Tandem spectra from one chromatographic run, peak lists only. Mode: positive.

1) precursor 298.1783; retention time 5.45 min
105.0710:266 108.0801:269 108.8494:263 120.0813:384 124.0753:420 126.0901:910 132.0800:396 134.0936:343 138.0902:278 148.0753:254 149.0605:671 150.0603:275 152.0702:334 160.0747:405 166.0489:284 166.0855:863 178.0896:343 180.1023:438 205.0572:360 208.0366:266 211.1189:461 212.1313:996 213.1367:538 224.1350:272 225.1398:464 226.1524:556 261.1137:328 262.1155:266 269.1384:358 271.1433:650 272.1480:408 273.1599:245 283.1099:470 283.1501:325 285.1595:999 286.1614:290

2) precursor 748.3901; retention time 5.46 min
95.0507:25 129.0651:24 129.1012:21 155.0722:56 162.0872:21 180.1021:999 181.1065:147 199.1461:21 213.0830:22 251.1063:25 257.1950:21 262.1117:21 303.1678:43 305.1862:116 350.1375:25 407.1243:23 430.3298:39 444.2146:85 445.2126:28 455.3092:26 502.1930:27 621.2552:25 746.2299:26 746.3040:23

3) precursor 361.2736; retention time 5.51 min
107.0867:261 117.0681:160 119.0767:163 126.0874:197 130.0615:163 133.0997:200 136.0401:271 136.0815:184 138.0889:192 145.1023:179 148.0725:310 159.1199:209 162.0547:219 162.0891:205 169.1012:185 175.0399:182 178.0869:999 180.0639:205 180.1007:226 183.1198:182 190.0830:222 191.1069:172 199.1447:174 202.0522:167 220.0956:684 235.1207:197 236.0939:367 236.1277:241 237.0960:234 238.1060:334 238.1377:189 239.1079:211 239.1765:187 245.1113:197 251.1544:158 273.1539:179

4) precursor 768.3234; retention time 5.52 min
155.0716:122 180.1008:398 215.1389:62 246.1051:64 283.1066:290 289.1176:64 297.1239:95 301.1171:999 301.1550:163 302.1222:212 304.1414:69 305.1316:224 311.1388:537 312.1409:94 313.1509:124 327.1367:63 369.0681:62 408.1562:72 416.1535:95 425.1767:70 434.1706:875 435.1750:233 436.1833:71 436.2234:214 437.2412:84 450.1651:64 463.1248:63 472.3280:75 496.2279:66 599.2458:179 600.2481:134 706.3310:69 724.3305:592 725.3348:317 726.3447:89 737.1981:69

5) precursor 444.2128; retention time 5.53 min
128.0706:145 133.0283:66 139.0376:55 145.0976:53 150.0948:52 160.0371:61 160.0780:69 161.1332:115 181.1063:57 186.0616:62 196.0832:77 255.2091:74 256.1054:77 273.2224:126 282.1352:53 283.1176:58 286.1355:70 301.1315:62 311.1090:67 312.1069:73 325.0775:62 329.0574:57 339.1317:53 340.1213:53 369.0948:94 381.1757:64 383.2899:81 408.1627:71 412.0981:54 425.1289:62 428.0861:54 428.1546:95 428.3175:218 429.1488:57 430.3282:999 431.3268:71

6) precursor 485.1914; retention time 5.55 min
108.0446:41 111.0774:42 119.0859:41 136.0390:39 146.0649:36 147.0479:37 148.0361:35 156.0792:36 166.0491:39 166.0878:61 168.1018:36 180.1013:101 221.1183:36 224.0387:35 252.0277:39 270.0469:42 289.1516:40 308.0632:49 315.1735:38 342.1282:40 375.1377:72 403.1272:354 404.1311:102 421.1374:182 422.1406:48 448.0955:42 449.1705:999 450.1711:362 451.1072:48 451.1739:74 465.1344:36 467.1805:945 467.2587:40 468.1854:257 469.1885:57 485.1926:312

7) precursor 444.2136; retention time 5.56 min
109.1014:171 121.0985:116 126.0878:120 128.0703:288 148.0829:96 150.0935:110 154.0516:129 156.1028:117 164.0720:95 166.0478:97 175.1481:133 180.1006:219 192.0997:112 230.0827:93 263.1388:94 271.2015:129 273.2222:235 276.0837:101 289.1544:90 319.1264:118 329.1168:105 332.1165:92 353.1113:87 366.0693:88 375.1395:94 378.1613:91 386.1842:103 407.1635:91 419.1552:89 426.2072:87 428.1505:149 428.3148:562 429.1687:152 429.3190:326 430.3314:999 442.1418:92

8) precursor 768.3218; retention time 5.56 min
130.0860:125 137.0571:104 139.0406:111 155.0675:239 180.1021:553 183.0624:106 200.1411:100 217.1081:102 283.1033:293 287.1398:133 301.1191:999 302.1188:235 305.1381:202 311.1382:604 312.1385:145 313.1106:106 366.1413:107 399.1466:109 408.1543:125 422.2129:105 434.1692:787 435.1747:272 436.2326:111 437.2149:102 458.1588:116 459.1751:115 466.1375:100 496.1747:113 598.1511:116 599.2457:185 600.2493:162 724.3350:576 725.3373:236 750.3002:101 751.2886:105 765.3234:120

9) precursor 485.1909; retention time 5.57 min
137.0572:37 148.0397:45 153.0533:72 164.0754:61 166.0855:81 168.1029:94 180.1001:133 181.1001:37 196.0972:43 279.0736:49 284.0829:40 291.0775:44 292.0494:44 293.0520:61 293.0976:38 332.0925:54 350.1436:37 359.1414:53 360.1421:48 375.1313:72 376.1452:41 388.0968:47 403.1289:447 403.1772:42 404.1321:131 405.1276:42 421.1372:211 422.1392:55 449.1699:999 450.1713:317 451.1757:94 456.1718:39 467.1799:904 468.1834:324 469.1886:47 485.1896:361

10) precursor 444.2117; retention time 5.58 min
124.0737:221 128.0719:193 134.0947:160 137.0580:176 138.0954:247 145.0620:191 147.1141:318 153.0408:180 156.0587:185 156.1022:348 160.0368:193 161.1290:250 168.1025:191 171.1110:158 177.1264:170 180.1008:399 189.0545:184 201.0318:162 227.1171:178 230.1056:165 245.1277:221 257.0901:156 271.1195:153 273.2254:358 281.0904:155 296.0848:171 298.1122:167 303.1863:169 323.0925:200 327.1685:158 393.1036:162 412.0872:187 425.1701:161 428.3129:570 429.3167:182 430.3321:999

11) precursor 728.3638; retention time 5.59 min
155.0686:282 160.0763:197 168.0968:275 171.1096:321 180.0637:256 180.1005:750 227.1841:251 231.1501:184 244.1270:194 246.1370:203 257.0927:197 271.0656:199 278.1258:264 304.1679:182 343.0905:199 421.1133:197 437.0948:241 460.1921:232 478.1963:999 479.2054:988 480.1265:195 480.2081:901 484.2310:205 548.2496:206 560.1937:186 601.2679:302 602.2604:219 603.2816:459 604.2925:267 605.2939:811 606.2981:350 663.2772:194 693.1811:210 726.2024:190 726.3416:321 728.3603:822

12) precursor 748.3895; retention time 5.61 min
121.0901:23 126.0946:37 138.0916:36 159.0866:21 173.0791:23 180.1013:999 181.1034:103 193.9964:22 199.0961:25 229.1127:23 251.1024:24 303.1685:38 304.1795:26 305.1852:127 306.1936:30 325.1112:23 379.1987:26 409.1723:22 444.2150:93 445.2108:53 468.2476:90 469.2619:53 470.2412:22 483.1384:22 505.1878:20 527.2736:23 530.1331:20 593.3306:74 594.3396:62 702.2235:21 729.2094:21 729.3121:24 746.3472:23

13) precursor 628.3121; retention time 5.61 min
97.0648:126 100.0379:129 159.0920:164 164.0676:159 178.0841:132 179.0691:157 180.0598:192 180.1018:388 183.0898:125 183.1137:124 192.0978:165 207.1102:152 210.1124:190 246.0705:146 257.0489:123 281.2248:213 282.2331:197 299.2369:353 303.1722:175 317.2446:172 339.1050:122 397.2017:392 447.0983:133 457.2937:166 470.3238:269 488.3346:999 489.3396:347 490.3375:210 530.3459:212 548.3574:472 549.3574:217 568.2906:429 569.2899:165 592.1340:150 612.1668:129 628.3104:349

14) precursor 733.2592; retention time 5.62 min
126.0926:335 155.0699:265 162.0557:309 163.0389:283 166.0953:273 180.0995:999 210.1181:283 219.0736:276 291.1700:270 293.1930:273 295.1114:273 304.1673:422 336.1005:363 400.0588:276 450.1730:317 480.2113:342 484.1588:299 489.1388:690 490.1426:353 551.1354:345 568.2209:276 574.1705:381 583.2063:397 587.2833:474 591.1631:525 605.2996:850 606.3000:505 609.1820:270 613.2189:873 697.2311:371 697.2399:293 713.2562:319 715.2352:417 717.2231:276 730.3778:821 731.3788:695

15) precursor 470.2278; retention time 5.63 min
105.0673:22 126.0897:21 136.0765:26 138.0542:24 146.0692:21 158.1130:21 162.0864:21 163.0751:27 164.0769:22 166.0471:36 166.0857:26 180.1005:163 237.1041:24 241.1291:24 257.1671:23 258.1609:21 266.1194:32 271.1036:22 272.0507:24 285.1267:30 295.7618:23 301.1753:31 303.1651:28 313.2129:23 317.1477:21 327.1326:38 345.1432:999 346.1480:149 347.1500:26 348.1465:32 361.1673:21 434.1150:44 435.1112:31 452.1220:86 468.1740:22 468.2350:30

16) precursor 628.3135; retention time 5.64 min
153.0469:164 154.0458:169 155.0679:236 161.1325:210 173.0889:232 173.1311:165 177.0569:166 179.0704:217 180.1004:999 181.1056:190 182.1129:201 192.0643:162 263.1350:162 281.2227:306 282.2375:224 299.2357:443 300.2423:173 303.1680:265 306.1425:182 335.0780:233 347.1866:198 379.1891:161 397.1996:230 398.2018:210 399.2148:193 452.3221:196 470.3322:310 471.3272:190 488.3324:893 489.3390:261 531.3437:187 548.3553:250 568.2919:387 569.2882:263 608.1913:183 628.3101:194

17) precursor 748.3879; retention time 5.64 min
99.0429:25 120.0787:24 126.0874:24 141.0547:23 154.0452:23 155.0675:84 156.0688:29 162.0876:22 168.1019:22 173.0840:34 180.1008:999 181.1049:141 182.1076:21 245.1024:25 301.1479:26 302.1483:37 303.1673:44 305.1822:111 306.1826:45 326.2477:24 332.0950:24 343.1676:23 344.1700:23 442.2087:23 444.2092:105 444.2613:28 445.2140:24 456.1871:22 458.1860:27 468.2472:82 469.2486:60 473.1720:28 488.0912:22 593.3317:105 593.3971:34 594.3340:52

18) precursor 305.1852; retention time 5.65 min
96.0823:92 107.0762:86 109.1043:130 121.0887:303 122.0951:212 124.0760:197 128.0685:114 131.0869:139 135.0844:92 138.0914:141 139.9530:142 141.0629:92 143.0860:121 148.1182:119 149.0365:89 157.0698:89 159.1173:166 160.0750:117 165.0509:116 172.1128:114 172.9395:125 177.0944:87 180.1013:999 181.1026:115 182.1174:270 195.0600:90 201.0530:112 201.0840:89 215.1096:94 223.0888:95 227.0950:145 240.1048:104 245.1684:182 257.1656:137 290.1429:132 303.2232:106

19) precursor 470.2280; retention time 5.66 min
118.0831:36 131.0869:36 135.0330:37 135.0810:61 135.1122:34 148.0425:35 149.0575:34 161.0951:46 163.0754:43 164.0308:55 177.1102:41 180.1010:206 181.1026:37 187.1117:35 205.1150:37 211.0648:34 220.0393:37 228.0925:36 243.0861:36 273.1854:44 281.0899:36 283.1663:71 284.1682:36 287.1798:35 301.1786:223 302.1790:53 327.1289:47 345.1440:999 346.1472:177 434.1143:66 435.1212:47 452.1174:83 456.1223:37 468.1613:58 468.1947:37 468.2476:44

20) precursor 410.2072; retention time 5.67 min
108.0417:108 120.0787:114 138.0865:104 145.1058:134 146.0234:118 152.0338:110 159.1156:116 160.0407:100 170.0531:117 180.1007:343 206.0362:98 212.1328:247 227.0961:113 238.0589:104 240.1226:279 243.0843:152 244.0941:126 251.0923:102 255.1125:111 267.1106:999 268.1182:473 269.1238:232 285.1229:650 286.1293:863 287.1314:179 288.1271:110 293.1039:100 322.1133:111 354.2532:180 374.0746:121 383.1027:106 390.2699:112 392.1975:189 394.1911:168 395.1467:100 410.2074:128

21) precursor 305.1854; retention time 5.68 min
107.0873:112 108.0806:93 109.0556:69 120.0804:156 122.0963:272 129.0669:79 134.0208:68 135.1184:114 136.1161:99 138.0903:219 144.0555:73 162.0870:115 167.0905:96 170.0630:72 176.0958:68 180.1023:999 181.0657:71 181.1048:157 182.1173:385 191.0288:90 196.0645:67 196.0951:69 201.0475:74 201.1093:73 212.0664:67 221.9441:67 224.1182:83 229.0943:80 236.2028:79 237.0559:69 238.0454:68 245.1661:121 258.1440:106 260.1049:67 286.1364:70 297.0898:66

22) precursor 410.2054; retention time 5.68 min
107.0478:227 124.1134:150 138.0898:144 145.0641:155 149.0922:159 150.0890:159 153.0481:155 156.0766:159 180.1007:843 181.1016:173 187.1148:148 206.0296:148 211.1226:399 212.1250:273 227.0960:152 239.0709:183 240.1270:226 243.0888:213 244.0906:209 245.1263:155 265.8863:254 267.1114:999 268.1186:723 269.1258:380 285.1220:535 286.1289:676 287.1369:438 288.1264:180 295.1606:178 305.1374:169 374.0751:201 377.1483:407 392.0853:202 392.1995:220 395.1584:283 410.2031:173

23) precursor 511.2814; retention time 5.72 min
105.0682:182 111.0458:199 121.1134:238 132.0106:447 137.0568:253 141.0688:232 144.0814:182 144.1018:761 145.1030:215 146.0271:185 148.0754:225 160.0377:190 166.0502:200 166.0832:255 168.1026:250 180.1001:647 189.0913:179 193.1209:258 204.1228:511 204.2022:172 220.1002:184 252.1253:203 254.0394:199 287.1310:179 293.1842:182 308.1692:498 309.1708:232 310.0804:179 341.1199:169 356.1347:175 379.0918:261 474.1288:258 475.1172:227 476.1031:203 494.1187:215 511.2848:999

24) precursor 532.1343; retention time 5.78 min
133.0996:72 160.0383:61 163.0766:59 167.1131:63 168.1043:95 176.0722:60 180.1003:224 214.0701:57 272.0927:63 290.0923:63 305.1804:68 317.0919:308 319.0978:58 335.1024:225 343.0717:269 344.0708:90 351.1051:62 360.0816:67 361.0824:97 394.1150:73 404.2826:60 469.1241:57 478.1028:314 479.1082:71 496.1115:828 496.1942:67 497.1135:182 498.1169:107 513.2628:57 514.1234:999 515.1249:393 515.1765:98 516.1078:65 517.1191:67 530.1253:78 532.1353:413

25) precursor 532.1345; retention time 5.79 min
123.1167:99 126.0893:68 151.0796:61 159.1205:59 168.0999:65 180.0667:76 180.1018:331 203.1041:72 226.0795:57 245.1579:57 303.1677:67 316.0836:66 317.0903:329 318.0874:115 333.0854:68 334.0960:86 335.1039:311 343.0722:204 345.0830:61 360.1445:87 361.0811:93 362.0867:83 435.1005:58 453.1118:70 478.1032:175 479.0995:63 494.1043:70 496.1123:999 497.1149:259 498.1057:55 499.1137:70 514.1238:758 515.1244:195 516.1292:69 530.2593:56 532.1326:394

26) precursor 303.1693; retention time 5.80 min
108.0802:85 120.0801:356 122.0575:120 122.0969:128 123.0700:72 124.0727:120 124.9896:77 126.0927:74 133.0998:112 136.0741:318 138.0914:280 150.0939:120 154.0394:87 161.1164:90 164.0713:438 164.0960:90 169.0835:85 177.0943:82 179.0946:175 180.1017:999 181.1054:156 181.1379:74 182.0745:82 183.1064:77 194.1016:82 219.2517:91 227.1129:92 231.0832:77 234.1847:76 242.1320:77 242.1790:76 243.1129:98 243.1474:75 259.0732:76 283.1396:74 284.0923:85

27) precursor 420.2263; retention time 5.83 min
126.0881:129 137.0615:63 148.0359:63 160.0399:79 160.0802:155 162.0563:90 165.0176:59 168.1007:78 176.0786:67 180.0997:114 188.0747:70 194.0827:71 206.1153:86 215.1119:70 222.1180:127 233.0990:78 235.1187:111 241.1233:73 257.0760:84 268.1204:60 287.1457:60 293.0809:63 293.1202:59 293.1966:111 294.1350:139 295.1424:999 295.1996:66 296.1451:201 297.1156:70 340.1720:60 384.0557:198 384.2937:65 385.0587:106 400.1936:67 402.0703:64 418.2168:80

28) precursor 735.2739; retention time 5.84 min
126.0893:124 173.0799:102 180.1016:328 305.1927:103 434.2338:151 451.1647:110 460.1348:200 461.1421:144 490.1491:992 491.1525:334 492.1585:162 514.1495:131 520.1573:127 538.1532:121 539.1467:141 556.1589:199 557.1636:110 574.1710:611 575.1744:293 585.2186:446 586.2205:185 587.2169:188 592.1809:999 593.1887:300 594.1858:178 610.1930:191 611.1948:112 613.2100:127 615.2296:534 616.2386:158 639.2321:113 699.2580:198 717.2668:398 718.2653:203 720.2788:102 735.2772:136

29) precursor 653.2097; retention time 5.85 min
108.0706:127 121.0658:281 136.0399:143 147.0448:131 160.0366:129 162.0527:133 166.0480:154 166.0894:143 180.1013:565 181.0976:129 284.0833:218 303.1684:171 326.0974:135 330.1660:190 334.1047:482 351.1055:260 352.1166:650 363.1221:141 456.1536:141 464.1487:188 465.1488:135 482.1554:548 483.1650:129 500.1658:422 501.1701:223 601.0965:158 603.1563:127 618.1969:130 619.1114:143 621.1675:170 633.1363:130 635.2048:295 636.2075:250 639.1658:554 651.3040:168 653.2119:999

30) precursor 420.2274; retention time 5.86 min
108.0779:123 110.0573:109 120.0803:130 130.0680:167 132.0650:168 135.0800:116 154.0422:115 166.0895:115 167.0836:107 169.1001:116 180.1022:183 198.0736:113 213.1300:104 225.1227:117 255.1485:121 257.1559:103 267.1096:101 278.0937:126 280.1227:103 294.1347:317 295.1432:999 296.1422:228 299.1353:109 300.1853:157 301.1656:111 356.1232:145 358.1245:132 382.1500:112 384.0637:230 385.0666:110 390.1063:121 391.1819:143 399.1787:111 402.0720:238 418.1891:116 418.2335:125

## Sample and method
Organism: Homo sapiens
Mass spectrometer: maXis
Study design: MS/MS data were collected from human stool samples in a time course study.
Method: maXis instrument, MS/MS
Material: stool
Project: Human Stool Study from Human Stool
